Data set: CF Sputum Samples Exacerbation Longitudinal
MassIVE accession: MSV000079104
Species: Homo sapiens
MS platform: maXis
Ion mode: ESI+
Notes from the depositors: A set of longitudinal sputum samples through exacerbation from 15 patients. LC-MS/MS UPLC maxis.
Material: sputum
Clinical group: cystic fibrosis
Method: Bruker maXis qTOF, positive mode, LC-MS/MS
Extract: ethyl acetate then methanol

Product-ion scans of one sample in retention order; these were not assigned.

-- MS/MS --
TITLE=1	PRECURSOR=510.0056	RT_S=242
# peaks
129.1040: 0.692
203.1031: 0.681
229.1645: 0.725
243.1428: 0.747
299.1082: 0.868
302.1932: 0.714
312.6754: 0.692
327.9729: 0.681
350.2266: 0.758
377.6671: 0.835
388.9005: 0.989
397.3614: 0.747
415.6902: 0.736
423.4479: 0.758
423.8686: 1.000
425.8594: 0.824
430.8888: 0.780
433.5078: 0.824
436.2012: 0.813
437.8030: 0.736
465.6708: 0.725
500.2035: 0.703

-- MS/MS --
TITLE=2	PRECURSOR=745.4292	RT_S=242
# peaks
159.0936: 0.579
173.1315: 0.559
243.1707: 0.487
273.1822: 0.487
283.1354: 0.454
311.1535: 0.480
315.1682: 0.888
319.1594: 0.454
388.1676: 0.487
395.7207: 0.553
428.2586: 0.895
483.2429: 0.605
499.3493: 0.500
501.2354: 0.724
502.2524: 0.809
534.1712: 0.480
551.3211: 0.585
596.3330: 0.566
597.3267: 0.546
615.3376: 0.809
742.8838: 0.460
745.4239: 1.000

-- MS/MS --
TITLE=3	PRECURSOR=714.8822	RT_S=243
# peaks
120.0797: 0.896
132.1057: 0.539
172.0334: 0.591
216.1439: 0.548
217.1574: 0.626
229.1588: 0.548
245.1926: 0.530
280.9037: 0.530
412.1554: 0.539
428.2612: 0.513
429.2808: 1.000
467.8379: 0.600
514.7154: 0.617
584.7867: 0.522
595.8743: 0.513
604.2547: 0.609
620.7397: 0.600
638.2006: 0.669
649.8450: 0.705
664.9665: 0.565
676.4136: 0.756
707.8740: 0.548

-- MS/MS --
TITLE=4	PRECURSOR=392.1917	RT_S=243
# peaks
136.0756: 0.374
138.0498: 0.412
149.0223: 1.000
166.0836: 0.341
174.9536: 0.368
199.2087: 0.439
201.1234: 0.396
294.9014: 0.483
296.3507: 0.406
298.2071: 0.363
298.9946: 0.401
305.1098: 0.385
326.1724: 0.379
327.0437: 0.363
335.6510: 0.346
337.7144: 0.357
346.9716: 0.401
356.1442: 0.412
358.0013: 0.467
361.3946: 0.434
362.6783: 0.401
367.6947: 0.352

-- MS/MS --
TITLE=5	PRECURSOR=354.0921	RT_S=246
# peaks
103.0531: 0.202
107.0706: 0.174
119.0580: 0.255
130.0680: 0.185
134.0946: 0.174
187.1008: 0.177
194.9091: 0.423
212.9222: 0.190
230.9222: 0.274
235.1351: 0.227
236.0356: 1.000
238.0984: 0.165
252.0550: 0.182
252.0803: 0.171
256.8870: 0.193
258.9079: 0.207
274.8935: 0.185
282.0757: 0.182
290.1548: 0.182
294.9046: 0.300
297.1392: 0.227
317.9374: 0.174

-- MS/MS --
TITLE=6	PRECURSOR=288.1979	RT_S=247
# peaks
93.0674: 0.487
97.9974: 0.574
103.0616: 0.466
107.0851: 0.399
120.0792: 0.426
140.0028: 0.432
151.0601: 0.459
165.1087: 0.406
171.0819: 0.588
174.0466: 0.426
202.0587: 0.419
210.9266: 0.514
214.1373: 0.500
215.1452: 1.000
216.9273: 0.466
223.0359: 0.419
239.0452: 0.507
250.8337: 0.399
261.9290: 0.406
270.1892: 0.595
280.9419: 0.487
288.1947: 0.581

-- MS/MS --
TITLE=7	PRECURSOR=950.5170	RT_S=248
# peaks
116.0706: 0.188
126.0558: 0.205
227.1294: 0.184
229.1585: 0.184
495.7889: 0.242
600.8276: 0.184
614.3365: 0.205
615.3591: 0.212
632.3414: 0.297
729.4008: 1.000
730.8922: 0.198
751.8174: 0.215
752.0302: 0.198
842.1019: 0.195
842.3098: 0.222
867.7049: 0.246
876.4697: 0.297
877.4608: 0.225
877.5016: 0.273
886.7557: 0.215
890.9922: 0.188
909.0891: 0.184

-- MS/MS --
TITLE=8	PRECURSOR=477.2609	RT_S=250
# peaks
120.0811: 0.511
159.1125: 1.000
187.1107: 0.405
229.1103: 0.393
244.1089: 0.371
354.7028: 0.416
367.9008: 0.343
370.7004: 0.371
382.7092: 0.348
387.1331: 0.354
394.2137: 0.360
394.6564: 0.427
396.8141: 0.489
397.3852: 0.360
401.1153: 0.438
403.6823: 0.393
415.7876: 0.382
418.7024: 0.646
418.8511: 0.360
444.1932: 0.382
457.8064: 0.388
468.2535: 0.433

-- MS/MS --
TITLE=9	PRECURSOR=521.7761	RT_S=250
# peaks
120.0827: 1.000
129.1161: 0.280
198.1259: 0.292
229.1569: 0.292
247.1430: 0.280
263.1447: 0.336
265.1696: 0.284
279.1708: 0.629
385.1660: 0.301
389.3959: 0.336
395.4870: 0.437
395.9899: 0.292
401.0874: 0.288
424.4846: 0.528
442.4889: 0.463
443.7068: 0.314
448.8456: 0.336
463.1490: 0.306
479.7724: 0.310
488.3721: 0.319
499.9142: 0.327
501.2768: 0.297

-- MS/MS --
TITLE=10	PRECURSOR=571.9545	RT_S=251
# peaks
120.0818: 0.179
201.1257: 1.000
202.1351: 0.195
215.1405: 0.278
227.1785: 0.444
314.1662: 0.182
340.2644: 0.707
344.2552: 0.213
373.2068: 0.234
375.9223: 0.218
411.3242: 0.229
432.0380: 0.216
439.3328: 0.761
440.3367: 0.221
441.3372: 0.192
457.3296: 0.234
471.2577: 0.179
484.7635: 0.179
498.2247: 0.213
547.8033: 0.182
550.4896: 0.195
570.4247: 0.366

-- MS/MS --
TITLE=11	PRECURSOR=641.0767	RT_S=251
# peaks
120.0845: 0.328
226.1586: 0.387
235.1107: 0.284
247.1120: 1.000
248.1146: 0.299
263.1415: 0.505
279.1785: 0.294
356.2112: 0.289
360.2189: 0.309
434.2291: 0.319
444.7806: 0.319
509.2486: 0.348
517.2516: 0.333
528.2449: 0.328
528.7711: 0.289
529.1189: 0.304
533.7665: 0.304
540.2740: 0.314
550.4383: 0.363
591.2197: 0.319
594.3159: 0.348
631.2562: 0.353

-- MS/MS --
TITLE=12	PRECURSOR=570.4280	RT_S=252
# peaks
104.0526: 0.160
110.0739: 0.216
120.0818: 0.210
132.1062: 0.134
152.1105: 0.149
185.1670: 0.318
199.1805: 0.781
213.1602: 0.242
227.1763: 1.000
228.1808: 0.258
231.1752: 0.223
255.1864: 0.158
281.1406: 0.143
284.1183: 0.139
324.1707: 0.141
334.0996: 0.156
340.2640: 0.197
410.1579: 0.132
439.1991: 0.145
440.2383: 0.134
509.2486: 0.134
553.2715: 0.134

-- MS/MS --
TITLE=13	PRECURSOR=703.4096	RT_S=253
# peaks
113.0752: 0.295
186.1275: 0.369
215.1210: 0.323
215.1502: 0.341
229.1214: 0.608
253.1210: 0.304
263.1405: 1.000
277.1324: 0.378
304.1338: 0.332
313.1648: 0.323
328.1899: 0.830
343.1674: 0.327
400.1751: 0.313
418.1081: 0.290
436.1846: 0.295
494.2259: 0.323
504.5885: 0.313
509.2665: 0.309
520.0208: 0.300
568.3149: 0.290
588.1074: 0.295
643.7330: 0.295

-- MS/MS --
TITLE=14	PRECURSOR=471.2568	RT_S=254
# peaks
120.0815: 0.889
136.0793: 0.464
166.0844: 0.732
167.0914: 0.451
199.1834: 0.654
227.1787: 0.464
229.1606: 0.817
230.1568: 0.601
263.9460: 0.451
289.1387: 0.529
314.1588: 0.601
337.0892: 0.477
342.2404: 0.582
360.1623: 1.000
364.1618: 0.490
391.7558: 0.529
392.4612: 0.458
393.7634: 0.484
407.8275: 0.497
417.2644: 0.614
422.1425: 0.523
427.2240: 0.523

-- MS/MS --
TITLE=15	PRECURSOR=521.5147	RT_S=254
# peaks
120.0803: 0.923
134.1084: 0.436
136.0756: 1.000
144.0777: 0.404
279.1718: 0.641
327.8900: 0.417
344.1857: 0.404
358.2386: 0.500
379.2171: 0.423
400.4619: 0.455
424.9973: 0.519
442.4915: 0.660
451.5005: 0.410
470.4760: 0.429
480.4737: 0.846
480.9937: 0.615
498.5053: 0.590
498.9876: 0.487
507.5080: 0.641
507.9980: 0.410
508.0367: 0.436
519.4900: 0.410

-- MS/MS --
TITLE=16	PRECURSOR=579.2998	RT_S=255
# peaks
129.1032: 0.626
146.0937: 0.707
166.0840: 0.677
229.1525: 0.626
231.1119: 0.758
276.1706: 0.616
281.1739: 0.747
297.1563: 0.687
324.6941: 0.707
390.8700: 0.737
400.2349: 0.636
417.6687: 0.747
432.4559: 0.717
434.8473: 0.606
441.9143: 0.707
444.7386: 0.616
498.8098: 0.666
503.9762: 1.000
511.2131: 0.646
539.1089: 0.636
564.2987: 0.606
577.7764: 0.899

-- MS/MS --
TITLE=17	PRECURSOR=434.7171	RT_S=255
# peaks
104.0526: 0.420
178.1188: 0.343
196.9566: 0.385
226.1197: 0.385
282.2529: 0.444
297.8910: 0.426
314.8082: 0.432
332.8640: 0.367
336.8335: 0.533
338.1644: 0.432
348.1886: 0.373
349.3705: 0.568
353.6820: 0.698
368.8214: 0.373
368.8689: 0.355
369.1463: 0.408
392.0474: 0.385
404.2023: 0.408
412.3211: 0.355
429.7741: 0.379
432.1414: 0.355
434.7140: 1.000

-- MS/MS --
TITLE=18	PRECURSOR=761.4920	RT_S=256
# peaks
231.1735: 1.000
256.1634: 0.412
302.1742: 0.484
302.2105: 0.412
306.1606: 0.386
347.1643: 0.392
353.7065: 0.458
365.7206: 0.405
366.1927: 0.425
374.2201: 0.516
416.2220: 0.386
446.2509: 0.425
446.7345: 0.536
449.7556: 0.634
475.5750: 0.425
499.5316: 0.386
590.3876: 0.444
605.7820: 0.438
698.8590: 0.373
732.3708: 0.379
758.4128: 0.373
761.4945: 0.641

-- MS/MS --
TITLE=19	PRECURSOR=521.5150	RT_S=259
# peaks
119.0481: 0.607
129.1017: 0.692
135.9539: 0.504
166.0871: 0.923
173.1354: 0.632
188.1012: 0.547
281.1594: 0.581
284.1351: 0.530
329.8607: 0.504
395.3922: 0.590
407.3413: 0.547
414.0445: 0.539
418.2017: 0.539
418.3645: 0.658
442.5027: 1.000
442.9986: 0.632
451.4539: 0.521
451.4971: 0.564
457.2615: 0.581
481.0025: 0.573
489.4899: 0.991
497.2523: 0.547

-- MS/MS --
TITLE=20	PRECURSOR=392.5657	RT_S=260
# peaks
132.1062: 0.504
141.0992: 0.624
149.0226: 0.768
207.1514: 0.488
265.0530: 0.576
276.8936: 0.512
282.1660: 0.632
289.1049: 0.504
301.6745: 0.496
301.8424: 0.512
307.1852: 0.496
310.6763: 0.504
319.9100: 0.512
330.9332: 0.512
345.8899: 0.536
348.0029: 0.568
351.8262: 0.552
354.9202: 0.568
356.3577: 0.520
358.1746: 0.536
369.2013: 1.000
376.1307: 0.496

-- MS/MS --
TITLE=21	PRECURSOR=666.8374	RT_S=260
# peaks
133.0848: 0.545
143.1184: 0.529
173.1273: 1.000
201.1273: 0.884
288.1568: 0.694
296.6900: 0.562
405.7282: 0.512
409.7751: 0.496
455.3314: 0.512
456.2237: 0.834
497.7584: 0.545
508.4539: 0.570
529.7097: 0.512
552.2561: 0.570
559.3362: 0.604
570.7466: 0.579
578.7562: 0.512
578.8150: 0.537
583.7764: 0.611
589.3194: 0.562
593.3653: 0.703
621.3845: 0.611

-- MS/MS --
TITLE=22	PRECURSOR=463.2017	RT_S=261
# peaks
120.0810: 0.374
173.1312: 0.521
222.1243: 0.298
263.1414: 0.420
276.0681: 0.277
290.1684: 0.315
296.9278: 0.353
327.1644: 0.483
349.1027: 0.323
359.8715: 0.273
361.2055: 0.273
370.8860: 0.370
384.6768: 1.000
385.1792: 0.466
388.8885: 0.403
391.6652: 0.286
414.8426: 0.412
434.1918: 0.336
437.1453: 0.273
454.1984: 0.462
454.6819: 0.302
463.2006: 0.777

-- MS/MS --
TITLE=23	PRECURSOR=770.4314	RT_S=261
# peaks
120.0790: 0.481
155.0926: 0.618
166.0883: 1.000
185.1323: 0.435
201.1205: 0.473
204.0836: 0.458
313.1542: 0.435
344.1488: 0.466
375.1957: 0.565
397.2400: 0.458
398.2466: 0.519
484.2773: 0.481
520.2432: 0.557
521.2938: 0.496
528.3272: 0.534
606.2426: 0.443
670.7784: 0.489
682.7276: 0.580
690.1736: 0.458
690.7466: 0.527
710.6673: 0.542
715.6845: 0.481

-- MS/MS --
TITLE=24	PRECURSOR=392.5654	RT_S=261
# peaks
191.0056: 0.614
201.1205: 1.000
235.0954: 0.588
240.9198: 0.763
274.9647: 0.579
276.9053: 0.597
277.1836: 0.579
280.1270: 0.597
281.9153: 0.719
301.8889: 0.588
307.8483: 0.588
312.9135: 0.763
313.2036: 0.588
317.7352: 0.649
334.1396: 0.658
336.0924: 0.649
344.9282: 0.658
351.6545: 0.597
359.8866: 0.597
361.8804: 0.631
373.2018: 0.667
381.8804: 0.614

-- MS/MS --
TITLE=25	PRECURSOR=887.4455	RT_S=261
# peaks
126.0558: 0.433
256.1602: 0.442
352.0764: 0.450
355.2277: 0.408
367.1378: 0.542
378.2179: 0.517
430.1992: 0.558
456.2067: 0.458
500.2792: 0.450
501.1906: 0.433
505.8052: 0.433
572.2242: 0.692
574.2441: 0.475
643.2587: 1.000
696.5145: 0.500
724.3624: 0.450
757.3509: 0.425
758.3580: 0.533
795.6180: 0.458
811.9581: 0.450
848.2059: 0.517
887.4552: 0.467

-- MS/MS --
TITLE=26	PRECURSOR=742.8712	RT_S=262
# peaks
184.1209: 0.524
186.9565: 0.590
230.1598: 0.500
245.1873: 0.484
298.1440: 0.459
346.1379: 0.500
446.2425: 0.484
456.2832: 0.500
462.2671: 0.467
543.7815: 0.451
556.8209: 0.492
564.3098: 0.606
651.2685: 0.541
655.8170: 0.492
668.8314: 0.549
677.3250: 0.524
677.8171: 0.492
699.4063: 0.590
706.2970: 0.451
706.4504: 0.500
734.9044: 0.541
742.8690: 1.000

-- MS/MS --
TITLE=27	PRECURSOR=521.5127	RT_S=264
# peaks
97.0351: 0.516
129.1017: 0.438
175.0247: 0.386
215.1385: 0.451
271.1368: 0.392
342.2058: 0.399
346.1454: 0.392
350.3011: 0.431
366.1774: 0.386
376.9765: 0.405
388.7992: 0.405
406.9598: 0.386
415.3251: 0.523
424.4805: 0.405
426.3441: 0.477
451.4866: 1.000
463.7917: 0.379
471.2534: 0.392
480.4882: 0.869
484.2466: 0.418
498.5046: 0.503
507.5057: 0.464

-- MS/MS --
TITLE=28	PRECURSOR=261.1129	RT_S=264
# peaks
101.9520: 0.232
131.0857: 0.256
133.9807: 0.545
138.9910: 0.236
142.9856: 0.240
143.9989: 0.228
154.9563: 0.333
161.9377: 0.264
170.9674: 0.252
181.9749: 0.281
184.9428: 0.232
185.9212: 0.301
198.9331: 0.244
200.9278: 1.000
200.9823: 0.232
202.9253: 0.402
206.8994: 0.252
214.9109: 0.293
218.9390: 0.703
236.9498: 0.687
239.9415: 0.264
254.9537: 0.390

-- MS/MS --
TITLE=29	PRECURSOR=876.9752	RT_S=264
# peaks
187.1065: 0.781
188.1121: 0.364
243.1832: 0.417
307.6633: 0.437
312.1197: 0.338
350.1736: 1.000
540.3156: 0.318
547.2957: 0.311
568.2437: 0.305
702.6311: 0.311
711.3147: 0.338
714.7424: 0.338
721.9915: 0.430
733.8796: 0.318
758.6759: 0.358
780.3944: 0.351
783.9177: 0.537
790.6353: 0.450
831.6926: 0.305
857.6450: 0.318
861.1047: 0.377
874.6069: 0.305

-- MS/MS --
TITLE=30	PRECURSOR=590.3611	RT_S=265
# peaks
118.0881: 0.297
132.1014: 0.288
185.1668: 0.464
200.1460: 0.410
201.1214: 0.406
228.1393: 0.315
229.1171: 0.775
231.1740: 0.482
322.1759: 0.302
325.1920: 0.455
341.2218: 1.000
342.2103: 0.793
343.2079: 0.685
435.1295: 0.288
440.2849: 0.324
440.3427: 0.315
441.2772: 0.577
442.2703: 0.928
443.2681: 0.464
487.2157: 0.406
503.7484: 0.338
542.5663: 0.288

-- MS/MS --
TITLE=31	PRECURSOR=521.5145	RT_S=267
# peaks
166.0896: 0.697
173.1289: 0.428
187.1443: 0.645
222.1154: 0.467
360.6988: 0.428
380.3962: 0.408
388.3755: 0.428
391.9843: 0.566
395.4861: 0.796
404.4904: 0.500
419.4928: 0.493
424.4764: 0.625
429.4936: 0.428
429.7576: 0.428
439.1657: 0.460
442.4849: 0.408
463.3632: 0.408
475.1671: 0.401
480.4919: 0.572
489.4943: 0.474
495.9352: 0.434
498.4917: 1.000

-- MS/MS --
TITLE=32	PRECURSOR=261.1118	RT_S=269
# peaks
100.9905: 0.239
124.9789: 0.269
128.9797: 0.220
133.9790: 0.448
162.9411: 0.231
168.9100: 0.250
176.9388: 0.254
178.9485: 0.239
181.9940: 0.239
183.9185: 0.243
186.9184: 0.220
200.9273: 0.530
212.9175: 0.224
218.9371: 0.299
220.9320: 0.306
221.9210: 0.231
221.9434: 0.246
230.9334: 0.254
235.9414: 0.243
236.9501: 1.000
238.9530: 0.343
254.9608: 0.563

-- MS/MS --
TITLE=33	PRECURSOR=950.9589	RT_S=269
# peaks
145.0971: 0.511
306.1291: 1.000
363.1409: 0.478
533.8401: 0.367
613.2504: 0.689
618.3571: 0.633
682.2596: 0.667
685.3979: 0.622
698.2015: 0.478
725.4234: 0.411
751.2499: 0.611
768.6855: 0.611
818.2253: 0.400
820.1962: 0.556
828.1551: 0.611
836.4804: 0.456
838.7037: 0.522
852.0009: 0.489
852.2158: 0.678
855.7286: 0.378
865.5782: 0.611
899.4478: 0.478

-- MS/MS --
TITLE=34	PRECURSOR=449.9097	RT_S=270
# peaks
104.0528: 1.000
246.0929: 0.924
247.0937: 0.962
316.6577: 0.585
324.1457: 0.594
326.1805: 0.651
332.1672: 0.660
342.8946: 0.688
351.1024: 0.613
351.8372: 0.613
359.8715: 0.698
373.0838: 0.623
380.1827: 0.576
384.8965: 0.727
389.6994: 0.594
390.2053: 0.623
392.1971: 0.764
394.8739: 0.594
430.1744: 0.642
437.7530: 0.585
444.7345: 0.585
445.2551: 0.660

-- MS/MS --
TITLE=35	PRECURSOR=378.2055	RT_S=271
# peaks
136.0769: 0.644
221.0844: 0.466
225.8894: 0.610
230.9455: 0.475
248.1617: 0.525
262.9349: 0.534
276.8843: 0.610
294.8998: 0.627
300.1624: 0.568
309.2292: 0.491
312.9116: 1.000
317.8488: 0.500
320.1806: 0.534
324.9201: 0.491
330.9250: 0.559
339.8573: 0.458
350.0367: 0.568
353.6653: 0.508
354.9033: 0.475
357.1884: 0.610
358.8910: 0.491
359.9055: 0.602

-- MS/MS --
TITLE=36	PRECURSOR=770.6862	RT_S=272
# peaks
132.1062: 0.602
136.0723: 0.519
244.0903: 0.519
349.0172: 0.537
396.1365: 0.593
477.2829: 0.935
551.3165: 0.574
551.7604: 0.565
578.0875: 0.657
600.3474: 0.602
609.3386: 0.565
609.8417: 1.000
615.3024: 0.611
624.7626: 0.611
645.2234: 0.519
671.7632: 0.611
682.6132: 0.556
689.9070: 0.629
700.6859: 0.491
738.0531: 0.500
746.4410: 0.500
768.4152: 0.500

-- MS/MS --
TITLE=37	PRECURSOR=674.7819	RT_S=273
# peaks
136.0769: 0.788
217.0753: 0.737
261.1309: 0.763
283.1530: 0.825
290.1209: 0.750
336.0742: 0.812
415.1913: 0.750
431.1491: 0.763
486.1887: 0.875
512.7352: 0.675
524.0906: 0.688
527.1248: 0.688
548.8286: 0.775
557.7934: 0.875
564.8047: 0.650
587.2679: 0.650
587.7213: 0.812
592.3380: 0.812
599.7184: 0.763
600.3327: 0.675
644.9960: 1.000
672.3381: 0.913

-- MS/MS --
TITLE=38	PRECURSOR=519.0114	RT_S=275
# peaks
116.0725: 0.384
133.0848: 0.384
155.1049: 0.351
161.0753: 0.454
166.0973: 0.351
301.9200: 0.378
388.7521: 0.362
391.3187: 0.357
397.3479: 0.378
400.8881: 0.508
414.8183: 0.406
442.4902: 0.616
443.0195: 0.351
445.4525: 0.438
451.4893: 1.000
466.5560: 0.438
489.4987: 0.362
496.2322: 0.341
497.5231: 0.346
498.4905: 0.351
507.5081: 0.632
513.7045: 0.351

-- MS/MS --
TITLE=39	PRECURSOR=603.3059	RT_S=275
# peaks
133.0848: 0.362
144.0036: 0.345
155.1005: 0.458
187.1441: 1.000
192.0991: 0.316
235.7947: 0.322
236.1310: 0.458
254.1542: 0.356
300.1382: 0.322
318.2214: 0.339
413.2799: 0.316
457.3636: 0.373
476.2914: 0.345
490.7853: 0.345
493.7968: 0.441
494.8809: 0.469
497.3012: 0.328
499.3760: 0.322
513.2581: 0.316
526.8051: 0.362
532.5626: 0.328
583.3582: 0.396

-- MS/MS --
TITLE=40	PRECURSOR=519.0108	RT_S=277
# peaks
102.0686: 0.382
133.0848: 0.553
135.0018: 0.388
254.1479: 0.480
377.4674: 0.447
399.2202: 0.493
414.8791: 0.487
424.9809: 0.421
425.8881: 0.388
435.8854: 0.447
446.5452: 0.408
451.4932: 0.428
452.8801: 0.362
459.8228: 0.362
472.8489: 0.434
477.9868: 0.401
478.8618: 0.401
480.4701: 0.388
489.1993: 0.362
498.2425: 0.388
498.5029: 1.000
507.5120: 0.756

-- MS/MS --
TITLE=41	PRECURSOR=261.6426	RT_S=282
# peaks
97.9588: 0.263
101.9504: 0.199
115.9717: 0.199
127.0364: 0.206
142.9856: 0.257
144.0000: 0.209
144.9845: 0.203
172.9953: 0.199
175.9105: 0.220
197.1047: 0.213
200.9286: 0.311
201.0443: 0.220
218.9405: 0.517
219.0709: 0.186
227.9520: 0.189
234.9237: 0.226
236.9476: 1.000
238.9437: 0.223
239.9353: 0.206
245.9251: 0.216
254.9635: 0.318
259.9757: 0.277

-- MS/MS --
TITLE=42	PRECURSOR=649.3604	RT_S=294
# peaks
104.0526: 0.498
124.0839: 0.291
129.0995: 0.257
152.0614: 0.295
217.1386: 1.000
219.1298: 0.468
245.1329: 0.654
301.1493: 0.304
381.2273: 0.279
427.1705: 0.354
479.2277: 0.266
482.4998: 0.266
509.1588: 0.274
527.8013: 0.363
546.7837: 0.253
571.7836: 0.266
581.7490: 0.253
583.7428: 0.287
589.7446: 0.270
591.6891: 0.283
603.0861: 0.253
642.4258: 0.333

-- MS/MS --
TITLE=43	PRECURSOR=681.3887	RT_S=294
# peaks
132.1062: 0.578
143.1213: 0.595
177.1162: 0.638
196.9539: 0.491
210.1210: 0.621
215.1123: 0.500
258.1460: 1.000
287.1725: 0.569
343.2448: 0.862
371.2349: 0.604
372.2393: 0.474
390.2447: 0.457
393.7397: 0.474
434.8307: 0.474
445.2803: 0.457
474.2478: 0.474
477.8737: 0.578
524.8336: 0.500
527.2665: 0.448
538.2728: 0.586
594.3790: 0.517
658.2708: 0.483

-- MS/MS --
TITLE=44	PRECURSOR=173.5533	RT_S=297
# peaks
88.9533: 0.220
92.9522: 0.247
97.9590: 0.259
99.0154: 0.212
115.0513: 0.592
115.9739: 0.212
116.9662: 0.271
124.9720: 0.302
127.1127: 0.208
128.0689: 0.255
131.9759: 0.220
132.0033: 0.341
133.9774: 0.251
134.9764: 0.227
135.9493: 0.274
138.9538: 0.396
142.9804: 0.251
152.9561: 0.212
156.9668: 0.208
158.0740: 1.000
162.0467: 0.467
170.0708: 0.451

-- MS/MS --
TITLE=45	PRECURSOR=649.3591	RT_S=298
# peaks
217.1374: 0.303
227.1774: 0.379
228.1203: 0.261
229.1547: 1.000
229.1856: 0.303
231.1028: 0.299
231.1694: 0.242
287.1725: 0.246
359.9810: 0.270
397.2741: 0.341
414.7332: 0.270
428.2595: 0.303
462.7636: 0.242
500.8091: 0.284
518.2206: 0.360
519.2995: 0.308
527.3141: 0.322
542.7935: 0.251
558.7574: 0.270
563.2875: 0.246
583.3582: 0.284
587.3161: 0.261

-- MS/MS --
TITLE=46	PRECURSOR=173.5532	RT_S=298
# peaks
104.0100: 0.368
107.9394: 0.381
110.9756: 0.419
115.0554: 0.471
115.9696: 0.510
124.9817: 0.497
130.0723: 0.406
131.9279: 0.387
132.0037: 0.484
132.9057: 0.368
132.9746: 0.413
133.9790: 0.406
134.9810: 0.368
138.9540: 0.684
142.9880: 0.406
143.0491: 1.000
144.0347: 0.381
154.9538: 0.439
156.9637: 0.884
157.9634: 0.619
158.0726: 0.968
171.0845: 0.419

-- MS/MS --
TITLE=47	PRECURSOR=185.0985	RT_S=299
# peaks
88.9533: 0.578
97.9903: 0.289
101.9480: 0.305
102.9673: 0.294
106.9679: 0.310
110.9772: 0.283
115.9672: 0.353
118.9374: 0.305
118.9635: 0.305
124.9720: 0.342
130.9536: 0.278
133.9777: 0.685
134.9821: 0.364
141.0694: 0.305
142.9595: 0.374
142.9868: 1.000
152.0629: 0.492
153.0735: 0.652
154.0763: 0.562
167.0812: 0.321
168.0668: 0.369
169.0653: 0.556

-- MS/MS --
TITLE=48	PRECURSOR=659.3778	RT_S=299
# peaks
98.0238: 0.491
136.0769: 0.446
221.1377: 0.545
229.1601: 1.000
244.1027: 0.418
246.1405: 0.509
268.1302: 0.482
284.2089: 0.427
364.2264: 0.473
366.8824: 0.491
400.2548: 0.545
488.7549: 0.563
504.8076: 0.436
517.3832: 0.527
542.4968: 0.427
559.2656: 0.491
563.7835: 0.746
588.9330: 0.673
603.8585: 0.482
607.3260: 0.627
641.3720: 0.536
650.8775: 0.427

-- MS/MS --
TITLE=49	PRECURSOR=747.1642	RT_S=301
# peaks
120.0840: 0.474
129.0520: 0.586
136.0793: 1.000
137.0701: 0.440
182.0813: 0.905
183.0844: 0.905
198.1707: 0.509
259.1439: 0.457
283.1314: 0.819
343.2314: 0.517
374.2033: 0.474
502.7483: 0.483
521.1970: 0.474
576.3231: 0.466
594.2480: 0.457
616.0184: 0.595
643.7431: 0.431
644.2178: 0.491
657.9746: 0.457
666.3580: 0.466
715.3066: 0.457
743.4318: 0.440

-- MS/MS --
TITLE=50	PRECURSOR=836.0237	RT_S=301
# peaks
166.0845: 0.364
203.1021: 1.000
204.1177: 0.465
227.1144: 0.395
270.9795: 0.442
300.9283: 0.364
330.1716: 0.465
331.2067: 0.364
400.7527: 0.582
456.7806: 0.419
457.2360: 0.426
457.2700: 0.612
644.0107: 0.357
678.7449: 0.481
705.3506: 0.426
723.1471: 0.388
732.7101: 0.380
732.9742: 0.488
751.6755: 0.357
753.7116: 0.326
799.4545: 0.326
800.4741: 0.372

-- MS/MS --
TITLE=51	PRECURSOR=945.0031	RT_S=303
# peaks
136.0793: 0.401
344.1709: 0.277
421.1576: 0.212
421.7419: 0.394
467.1752: 0.394
620.7993: 0.307
640.1982: 0.438
676.6777: 0.482
707.6835: 0.401
739.6382: 0.394
769.6459: 0.234
780.7725: 0.212
792.6680: 0.423
794.3106: 0.255
795.6068: 0.277
800.9769: 0.365
801.0613: 0.219
839.7069: 0.277
851.6988: 0.263
936.5603: 0.263
939.2848: 0.241
945.0061: 1.000

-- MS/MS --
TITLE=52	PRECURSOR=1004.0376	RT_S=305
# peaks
135.0042: 0.390
161.0930: 0.529
481.8060: 0.412
489.3050: 0.463
613.3392: 0.346
739.6382: 0.302
796.1402: 0.419
805.2238: 0.412
818.6068: 0.448
841.1724: 0.448
854.1167: 0.559
855.4200: 0.360
875.6667: 0.353
887.6805: 0.279
894.9769: 0.353
899.9314: 0.404
902.6140: 0.309
928.7927: 0.382
943.9947: 0.404
945.0091: 1.000
947.8740: 0.419
1000.8979: 0.404

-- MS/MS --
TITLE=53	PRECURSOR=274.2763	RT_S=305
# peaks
99.9882: 0.226
102.0927: 0.339
106.0864: 0.281
116.9345: 0.230
134.9436: 0.230
143.8508: 0.159
158.9281: 0.261
160.9945: 0.165
170.9680: 0.159
194.9130: 0.141
201.1742: 0.207
212.2442: 0.287
215.9333: 0.163
216.9363: 0.222
230.2503: 0.220
230.9243: 0.320
231.9336: 0.146
234.9497: 0.272
242.9101: 0.187
256.2674: 0.450
257.2692: 0.363
274.2742: 1.000

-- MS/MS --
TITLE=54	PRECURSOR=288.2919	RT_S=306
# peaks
102.0912: 0.359
106.0855: 0.283
118.0881: 0.561
120.1067: 0.687
124.9900: 0.313
153.9150: 0.298
156.8847: 0.268
162.9321: 0.273
177.9037: 0.313
184.9482: 0.328
185.0024: 0.268
199.9312: 0.323
201.0754: 0.273
213.1349: 0.283
214.2533: 1.000
219.9142: 0.338
230.9389: 0.354
243.1770: 0.273
246.8998: 0.308
252.9500: 0.308
262.9350: 0.449
288.2944: 0.515

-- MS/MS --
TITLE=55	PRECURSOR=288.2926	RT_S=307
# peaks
102.0913: 0.699
106.0865: 0.513
111.9016: 0.558
113.0752: 0.522
120.0995: 1.000
153.9175: 0.469
156.9620: 0.558
162.9168: 0.531
182.9373: 0.540
192.9027: 0.460
197.8990: 0.522
207.9313: 0.478
214.0744: 0.460
214.2560: 0.549
219.9820: 0.531
220.9335: 0.575
228.8874: 0.496
230.9437: 0.682
231.9295: 0.558
234.9411: 0.566
252.9469: 0.717
288.2923: 0.611

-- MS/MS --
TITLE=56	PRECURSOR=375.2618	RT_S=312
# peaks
139.1000: 0.340
163.0667: 0.294
163.1531: 0.289
166.9320: 0.330
198.9728: 0.289
204.9118: 0.325
233.9403: 0.330
268.1800: 0.315
276.8932: 0.701
287.9014: 0.320
294.8995: 0.381
299.1702: 0.376
307.9846: 0.315
310.9254: 0.310
312.9163: 1.000
317.8559: 0.360
330.9143: 0.502
332.2361: 0.381
340.1619: 0.320
341.9003: 0.305
344.9948: 0.289
351.9009: 0.320

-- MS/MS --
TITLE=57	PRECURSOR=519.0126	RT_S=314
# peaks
113.0562: 0.574
123.1170: 0.611
228.1233: 0.556
366.0594: 0.657
398.3658: 0.491
406.8595: 0.583
407.9159: 0.639
425.7937: 0.583
425.8676: 0.657
430.3726: 0.528
439.8375: 0.639
442.4908: 0.954
443.5098: 0.491
451.4979: 1.000
454.8245: 0.491
456.7977: 0.509
456.8318: 0.509
463.8345: 0.583
474.8091: 0.528
489.5075: 0.481
490.4811: 0.500
516.4824: 0.639

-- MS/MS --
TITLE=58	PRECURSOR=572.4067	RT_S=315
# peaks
129.1034: 1.000
139.0883: 0.180
158.9656: 0.177
169.0986: 0.335
171.1170: 0.147
186.1319: 0.182
207.0999: 0.174
287.1826: 0.190
288.1615: 0.150
305.1841: 0.169
306.1965: 0.153
388.8384: 0.212
391.3226: 0.153
398.8585: 0.190
409.1911: 0.180
428.8504: 0.153
457.1679: 0.156
465.0054: 0.177
465.3498: 0.257
466.7967: 0.180
483.3569: 0.206
540.3758: 0.161

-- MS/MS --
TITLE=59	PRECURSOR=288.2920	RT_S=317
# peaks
88.0770: 0.285
106.0881: 1.000
106.1049: 0.391
136.0769: 0.251
184.9239: 0.343
195.9107: 0.329
199.8918: 0.314
200.8892: 0.261
203.9258: 0.309
203.9898: 0.256
204.9175: 0.300
212.8647: 0.246
216.9229: 0.251
224.9213: 0.266
232.9338: 0.246
237.9357: 0.275
238.9222: 0.348
249.9456: 0.314
252.9247: 0.242
256.8870: 0.242
257.9503: 0.309
258.1197: 0.280

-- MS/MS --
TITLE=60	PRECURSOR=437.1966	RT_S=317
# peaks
173.0660: 0.239
188.9182: 0.229
189.1754: 0.229
254.1955: 0.316
256.1125: 0.275
272.8698: 0.275
273.1790: 0.257
273.8405: 0.239
297.8498: 0.298
298.2861: 0.284
312.9007: 0.234
317.8629: 0.468
330.3778: 0.284
330.8409: 0.491
342.8025: 0.271
349.3705: 0.280
386.2761: 0.321
389.8477: 0.280
390.8680: 0.367
396.8538: 0.271
400.8124: 0.243
437.1972: 1.000

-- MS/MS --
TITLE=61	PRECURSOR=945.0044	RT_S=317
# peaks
200.1367: 0.628
219.1357: 0.436
230.0753: 0.660
284.2156: 0.457
298.1796: 0.521
334.2088: 0.575
388.8149: 0.521
567.2668: 0.575
703.3804: 0.596
712.7698: 0.968
751.9702: 0.511
755.8500: 0.489
794.7819: 0.521
806.6984: 0.968
816.3535: 0.404
820.6409: 0.585
837.7530: 0.426
841.8478: 0.585
878.9088: 0.394
925.5506: 0.394
942.6180: 0.585
945.0100: 1.000

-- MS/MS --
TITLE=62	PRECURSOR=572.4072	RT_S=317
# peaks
129.1054: 1.000
135.0018: 0.555
159.1187: 0.482
205.0999: 0.473
277.1041: 0.464
369.2917: 0.509
409.1911: 0.491
425.1287: 0.482
437.7322: 0.600
449.2915: 0.500
458.8247: 0.664
463.2946: 0.582
471.3009: 0.573
473.8448: 0.527
476.2653: 0.782
480.4745: 0.518
493.1116: 0.527
497.3056: 0.718
500.5018: 0.573
527.7876: 0.464
538.8040: 0.527
572.4125: 0.891

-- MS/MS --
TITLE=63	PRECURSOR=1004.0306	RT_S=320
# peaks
187.1116: 0.297
190.0551: 0.453
197.0684: 0.445
265.1145: 0.359
274.0876: 0.336
292.1074: 0.320
366.1622: 0.469
574.2610: 0.391
616.3049: 0.570
696.7299: 0.289
736.3564: 0.352
747.7194: 0.312
817.6846: 0.297
823.7795: 0.367
852.6632: 0.344
862.6005: 0.570
879.6878: 0.273
884.6472: 0.312
943.9890: 0.703
945.0089: 1.000
987.5379: 0.305
1002.4726: 0.375
